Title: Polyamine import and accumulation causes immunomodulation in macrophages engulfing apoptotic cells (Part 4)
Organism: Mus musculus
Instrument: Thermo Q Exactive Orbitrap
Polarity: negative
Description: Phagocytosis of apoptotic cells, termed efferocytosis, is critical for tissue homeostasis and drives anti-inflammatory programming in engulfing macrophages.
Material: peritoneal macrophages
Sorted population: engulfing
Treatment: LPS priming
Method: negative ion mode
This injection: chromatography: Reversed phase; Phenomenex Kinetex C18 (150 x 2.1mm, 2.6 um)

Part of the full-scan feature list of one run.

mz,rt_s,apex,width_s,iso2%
126.995,103,2.1e4,4,-
209.028,103,1.6e4,2,-
304.927,103,1.6e4,3,-
370.956,103,1.3e4,3,-
75.027,103,1.2e4,8,-
129.969,103,1.0e4,12,-
111.019,103,1.4e5,63,-
168.988,103,1.3e5,1,-
157.086,103,1.1e5,4,-
256.155,103,7.9e4,2,-
110.999,103,7.6e4,3,-
142.974,103,6.8e4,9,-
169.086,103,3.0e4,3,-
126.995,103,2.2e4,10,-
197.042,103,1.8e4,12,-
170.056,103,1.3e4,45,-
149.993,104,1.6e5,2,-
270.171,104,7.1e4,2,-
127.111,104,2.2e4,2,-
227.128,104,2.1e4,4,-
180.988,104,1.3e5,2,-
209.003,104,7.3e4,7,-
168.102,104,3.8e4,2,-
123.030,104,2.2e4,7,-
182.056,104,1.9e4,10,-
153.041,104,1.6e4,4,-
262.976,104,1.6e5,4,-
87.018,104,1.5e5,56,-
173.117,104,1.2e5,2,-
127.050,104,7.4e4,18,-
128.070,104,7.3e4,60,-
88.002,104,6.9e4,60,-
104.952,104,6.9e4,9,-
229.144,104,5.1e4,2,-
184.915,104,3.8e4,12,-
179.056,104,3.6e4,13,-
167.019,104,2.6e4,2,-
89.034,104,2.2e4,48,-
238.931,104,2.2e4,6,-
154.995,104,2.1e4,11,-
239.089,104,2.1e4,2,-
156.040,104,1.8e4,12,-
183.026,104,1.5e4,7,-
142.024,104,1.4e4,48,-
142.061,104,1.2e4,2,-
162.030,104,1.1e4,6,-
294.982,105,1.2e5,2,-
128.958,105,1.0e5,10,-
227.041,105,9.1e4,2,-
230.986,105,8.4e4,2,-
111.055,105,5.1e4,13,-
213.025,105,5.0e4,3,-
112.014,105,4.5e4,8,-
84.019,105,2.8e4,15,-
127.025,105,2.5e4,4,-
202.977,105,2.4e4,2,-
111.030,105,2.2e4,5,-
114.029,105,1.7e4,11,-
104.010,105,1.6e4,15,-
154.050,105,1.4e4,15,-
194.056,105,1.2e4,3,-
109.014,105,1.2e4,2,-
136.014,105,1.1e4,11,-
140.070,105,1.0e4,37,-
101.059,105,1.5e5,77,-
73.028,105,1.5e5,65,-
116.933,105,1.1e5,3,-
100.039,105,1.0e5,53,-
84.027,105,9.8e4,62,-
140.985,105,9.1e4,51,-
162.066,105,5.7e4,11,-
187.133,105,5.1e4,4,-
241.144,105,4.7e4,2,-
169.061,105,2.6e4,14,-
253.111,105,1.8e4,2,-
155.070,105,1.3e4,8,-
199.169,105,1.3e4,7,-
167.045,105,1.3e4,2,-
312.973,106,1.3e5,2,-
268.983,106,1.1e5,2,-
236.979,106,8.2e4,2,-
255.088,106,4.5e4,2,-
235.100,106,4.0e4,6,-
344.978,106,3.5e4,3,-
127.075,106,3.0e4,5,-
221.085,106,2.6e4,5,-
137.054,106,2.0e4,19,-
176.045,106,1.6e4,6,-
111.044,106,1.6e4,23,-
141.054,106,1.5e4,52,-
206.943,106,1.1e4,19,-
157.068,106,1.2e5,4,-
161.063,106,4.4e4,4,-
317.126,106,3.8e4,2,-
241.057,106,1.9e4,2,-
261.059,106,1.7e4,3,-
283.264,106,1.6e4,6,-
443.039,106,1.4e4,2,-
448.306,106,1.1e5,2,-
498.289,106,6.5e4,2,-
